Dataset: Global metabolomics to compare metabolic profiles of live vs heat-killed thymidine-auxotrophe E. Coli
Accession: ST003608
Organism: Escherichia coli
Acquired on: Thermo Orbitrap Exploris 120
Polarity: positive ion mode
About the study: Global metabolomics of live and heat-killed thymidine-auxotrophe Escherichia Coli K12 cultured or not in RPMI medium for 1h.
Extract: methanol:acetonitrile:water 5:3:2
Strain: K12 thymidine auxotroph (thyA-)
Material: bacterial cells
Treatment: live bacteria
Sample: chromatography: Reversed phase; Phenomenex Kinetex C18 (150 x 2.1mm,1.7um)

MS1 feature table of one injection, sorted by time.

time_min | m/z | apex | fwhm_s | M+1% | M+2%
0.59 | 643.365 | 1.0e5 | 1 | 83 | -
0.59 | 87.426 | 9.8e4 | 1 | - | -
0.59 | 864.768 | 9.4e4 | 2 | - | -
0.59 | 275.038 | 8.8e4 | 1 | - | -
0.59 | 301.075 | 8.8e4 | 2 | - | -
0.59 | 825.796 | 8.3e4 | 1 | - | -
0.59 | 765.796 | 8.2e4 | 1 | - | -
0.59 | 893.785 | 8.0e4 | 1 | - | -
0.59 | 185.115 | 7.8e4 | 2 | - | -
0.59 | 707.842 | 6.9e4 | 1 | - | -
0.59 | 365.193 | 6.8e4 | 2 | - | -
0.59 | 336.016 | 6.2e4 | 2 | - | -
0.59 | 608.792 | 6.2e4 | 1 | - | -
0.59 | 160.181 | 5.9e4 | 3 | - | -
0.59 | 669.371 | 5.6e4 | 1 | - | -
0.59 | 173.078 | 5.4e4 | 2 | - | -
0.59 | 442.870 | 5.2e4 | 1 | - | -
0.59 | 122.058 | 4.6e4 | 2 | - | -
0.59 | 190.912 | 1.0e6 | 1 | - | -
0.59 | 750.786 | 6.8e5 | 1 | 22 | 20
0.59 | 274.873 | 6.5e5 | 1 | - | -
0.59 | 478.836 | 6.4e5 | 1 | - | -
0.59 | 682.798 | 6.1e5 | 1 | - | -
0.59 | 818.773 | 5.9e5 | 1 | 18 | -
0.59 | 410.848 | 5.7e5 | 1 | - | -
0.59 | 614.811 | 5.5e5 | 1 | - | -
0.59 | 546.823 | 5.1e5 | 1 | - | -
0.59 | 776.793 | 5.0e5 | 1 | 47 | -
0.59 | 708.806 | 4.0e5 | 1 | - | -
0.59 | 616.856 | 3.6e5 | 1 | - | -
0.59 | 124.923 | 3.5e5 | 1 | - | -
0.59 | 954.748 | 3.3e5 | 1 | - | -
0.59 | 624.844 | 2.7e5 | 1 | 25 | -
0.59 | 342.861 | 2.5e5 | 1 | - | -
0.59 | 524.831 | 2.2e5 | 2 | - | -
0.59 | 716.792 | 2.1e5 | 1 | - | -
0.59 | 920.755 | 2.1e5 | 1 | - | -
0.59 | 425.215 | 2.0e5 | 2 | 27 | -
0.59 | 766.761 | 2.0e5 | 1 | - | -
0.59 | 592.818 | 1.9e5 | 2 | - | -
0.59 | 176.936 | 1.9e5 | 1 | - | -
0.59 | 660.806 | 1.6e5 | 2 | - | -
0.59 | 728.793 | 1.4e5 | 2 | - | -
0.59 | 698.774 | 1.4e5 | 1 | - | -
0.59 | 659.339 | 1.4e5 | 1 | 128 | -
0.59 | 902.735 | 1.3e5 | 1 | - | -
0.59 | 780.807 | 1.3e5 | 1 | - | -
0.59 | 192.910 | 1.3e5 | 1 | - | -
0.59 | 574.876 | 1.3e5 | 1 | - | -
0.59 | 791.802 | 1.2e5 | 1 | - | -
0.59 | 472.817 | 1.1e5 | 1 | - | -
0.59 | 799.789 | 1.1e5 | 1 | - | -
0.59 | 617.358 | 8.6e4 | 1 | - | -
0.59 | 885.797 | 7.6e4 | 1 | - | -
0.59 | 193.131 | 7.0e4 | 2 | - | -
0.59 | 160.969 | 5.9e4 | 2 | - | -
0.59 | 361.890 | 5.0e4 | 1 | - | -
0.60 | 144.126 | 6.5e5 | 1 | - | -
0.60 | 309.226 | 4.0e5 | 1 | - | -
0.60 | 320.868 | 4.0e5 | 2 | - | -
0.60 | 74.096 | 1.3e5 | 2 | - | -
0.60 | 540.804 | 9.0e4 | 2 | - | -
0.60 | 349.892 | 6.1e4 | 2 | - | -
0.60 | 129.052 | 5.1e4 | 2 | - | -
0.60 | 232.897 | 1.1e6 | 1 | - | -
0.60 | 159.969 | 4.3e5 | 2 | - | -
0.61 | 96.922 | 1.0e6 | 2 | - | -
0.61 | 112.896 | 5.5e5 | 1 | - | -
0.61 | 206.894 | 4.1e5 | 1 | - | -
0.61 | 134.045 | 3.9e5 | 1 | - | -
0.61 | 82.945 | 3.5e5 | 1 | - | -
0.61 | 98.919 | 3.0e5 | 1 | - | -
0.61 | 222.868 | 2.7e5 | 1 | - | -
0.61 | 208.891 | 2.5e5 | 1 | - | -
0.61 | 178.009 | 2.4e5 | 1 | - | -
0.61 | 224.865 | 2.0e5 | 1 | - | -
0.61 | 147.076 | 1.8e5 | 1 | - | -
0.61 | 90.055 | 1.6e5 | 1 | - | -
0.61 | 270.101 | 7.8e5 | 2 | 10 | -
0.61 | 214.006 | 5.2e5 | 2 | - | -
0.61 | 222.889 | 5.0e5 | 3 | - | -
0.61 | 112.051 | 4.5e5 | 1 | - | -
0.61 | 256.821 | 4.5e5 | 1 | - | -
0.61 | 272.795 | 3.2e5 | 1 | - | -
0.61 | 254.824 | 3.2e5 | 1 | - | -
0.61 | 271.965 | 3.2e5 | 1 | - | -
0.61 | 229.980 | 3.0e5 | 2 | - | -
0.61 | 292.083 | 2.9e5 | 2 | - | -
0.61 | 270.798 | 2.8e5 | 1 | - | -
0.61 | 287.939 | 2.7e5 | 1 | - | -
0.61 | 138.907 | 2.6e5 | 1 | - | -
0.61 | 388.712 | 2.4e5 | 1 | - | -
0.61 | 314.779 | 2.2e5 | 1 | - | -
0.61 | 196.865 | 2.2e5 | 1 | - | -
0.61 | 330.753 | 2.0e5 | 1 | - | -
0.61 | 140.904 | 1.8e5 | 1 | - | -
0.61 | 274.792 | 1.8e5 | 1 | - | -
0.61 | 390.709 | 1.8e5 | 1 | - | -
0.61 | 356.777 | 1.7e5 | 2 | - | -
0.61 | 354.780 | 1.7e5 | 2 | - | -
0.61 | 446.671 | 1.6e5 | 1 | - | -
0.61 | 338.806 | 1.5e5 | 2 | - | -
0.61 | 372.738 | 1.5e5 | 1 | - | -
0.61 | 404.686 | 1.5e5 | 1 | - | -
0.61 | 448.668 | 1.4e5 | 1 | - | -
0.61 | 340.803 | 1.3e5 | 2 | - | -
0.61 | 316.776 | 1.3e5 | 1 | - | -
0.61 | 288.769 | 1.3e5 | 2 | - | -
0.61 | 332.750 | 1.3e5 | 1 | - | -
0.61 | 328.756 | 1.3e5 | 1 | - | -
0.61 | 249.983 | 1.3e5 | 1 | - | -
0.61 | 314.064 | 1.3e5 | 1 | - | -
0.61 | 312.782 | 1.3e5 | 1 | - | -
0.61 | 114.893 | 1.3e5 | 2 | - | -
0.61 | 329.924 | 1.2e5 | 1 | - | -
0.61 | 365.105 | 1.2e5 | 2 | - | -
0.61 | 472.694 | 1.2e5 | 1 | - | -
0.61 | 374.735 | 1.2e5 | 1 | - | -
0.61 | 212.839 | 1.1e5 | 1 | - | -
0.61 | 273.962 | 1.1e5 | 1 | - | -
0.61 | 386.715 | 1.1e5 | 1 | - | -
0.61 | 406.683 | 1.1e5 | 1 | - | -
0.61 | 430.697 | 1.1e5 | 1 | - | -
0.61 | 345.897 | 1.0e5 | 1 | - | -
0.61 | 286.772 | 1.0e5 | 1 | - | -
0.61 | 450.665 | 1.0e5 | 1 | - | -
0.61 | 432.694 | 1.0e5 | 1 | - | -
0.61 | 214.836 | 9.4e4 | 1 | - | -
0.61 | 392.706 | 9.3e4 | 1 | - | -
0.61 | 464.642 | 9.0e4 | 1 | - | -
0.61 | 328.106 | 8.7e4 | 2 | - | -
0.61 | 290.766 | 8.6e4 | 1 | - | -
0.61 | 504.629 | 8.5e4 | 1 | - | -
0.61 | 347.895 | 8.3e4 | 1 | - | -
0.61 | 370.741 | 7.9e4 | 1 | - | -
0.61 | 200.859 | 7.5e4 | 1 | - | -
0.61 | 396.765 | 7.5e4 | 2 | - | -
0.61 | 102.055 | 7.2e4 | 2 | - | -
0.61 | 456.720 | 7.2e4 | 2 | - | -
0.61 | 444.673 | 6.6e4 | 1 | - | -
0.61 | 402.689 | 6.5e4 | 1 | - | -
0.61 | 403.856 | 6.5e4 | 1 | - | -
0.61 | 462.645 | 6.4e4 | 1 | - | -
0.61 | 308.056 | 6.2e4 | 1 | - | -
0.61 | 474.691 | 6.0e4 | 2 | - | -
0.61 | 331.921 | 5.9e4 | 1 | - | -
0.61 | 408.680 | 5.9e4 | 1 | - | -
0.61 | 454.723 | 5.4e4 | 2 | - | -
0.61 | 346.727 | 5.4e4 | 2 | - | -
0.61 | 324.735 | 5.3e4 | 2 | - | -
0.61 | 458.717 | 5.1e4 | 2 | - | -
0.61 | 387.882 | 5.1e4 | 1 | - | -
0.61 | 330.039 | 5.1e4 | 1 | - | -
0.61 | 297.968 | 5.0e4 | 1 | - | -
0.61 | 400.759 | 5.0e4 | 1 | - | -
0.61 | 532.650 | 4.9e4 | 1 | - | -
0.61 | 405.853 | 4.8e4 | 1 | - | -
0.61 | 490.665 | 4.8e4 | 1 | - | -
0.61 | 350.088 | 4.6e4 | 2 | - | -
0.61 | 376.732 | 4.6e4 | 1 | - | -
0.61 | 310.095 | 4.4e4 | 1 | - | -
0.61 | 434.691 | 4.4e4 | 1 | - | -
0.61 | 361.871 | 4.4e4 | 1 | - | -
0.61 | 372.023 | 4.0e4 | 1 | - | -
0.61 | 316.824 | 3.7e4 | 1 | - | -
0.61 | 260.815 | 3.7e4 | 1 | - | -
0.61 | 170.854 | 3.6e4 | 2 | - | -
0.62 | 192.024 | 1.1e6 | 2 | 5 | -
0.62 | 130.050 | 4.2e5 | 2 | - | -
0.62 | 238.863 | 3.8e5 | 2 | - | -
0.62 | 207.998 | 3.5e5 | 2 | - | -
0.62 | 170.042 | 3.0e5 | 2 | - | -
0.62 | 280.847 | 3.0e5 | 2 | - | -
0.62 | 296.821 | 2.7e5 | 2 | - | -
0.62 | 311.983 | 2.6e5 | 2 | - | -
0.62 | 196.878 | 2.2e5 | 3 | - | -
0.62 | 333.965 | 2.1e5 | 2 | - | -
0.62 | 298.818 | 2.1e5 | 2 | - | -
0.62 | 282.844 | 1.8e5 | 2 | - | -
0.62 | 327.957 | 1.8e5 | 1 | - | -
0.62 | 224.886 | 1.6e5 | 2 | - | -
0.62 | 349.939 | 1.6e5 | 1 | - | -
0.62 | 240.860 | 1.4e5 | 2 | - | -
0.62 | 414.736 | 1.2e5 | 2 | - | -
0.62 | 274.839 | 1.1e5 | 2 | - | -
0.62 | 412.738 | 1.1e5 | 2 | - | -
0.62 | 312.795 | 1.0e5 | 2 | - | -
0.62 | 162.113 | 9.6e4 | 1 | - | -
0.62 | 372.751 | 9.5e4 | 2 | - | -
0.62 | 314.792 | 8.7e4 | 2 | - | -
0.62 | 174.896 | 8.7e4 | 4 | - | -
0.62 | 391.924 | 8.3e4 | 1 | - | -
0.62 | 398.761 | 7.9e4 | 2 | - | -
0.62 | 265.957 | 7.7e4 | 1 | - | -
0.62 | 370.754 | 7.7e4 | 2 | - | -
0.62 | 254.836 | 7.6e4 | 2 | - | -
0.62 | 289.936 | 7.6e4 | 1 | - | -
0.62 | 430.709 | 7.2e4 | 2 | - | -
0.62 | 303.913 | 7.0e4 | 1 | - | -
0.62 | 276.836 | 6.8e4 | 3 | - | -
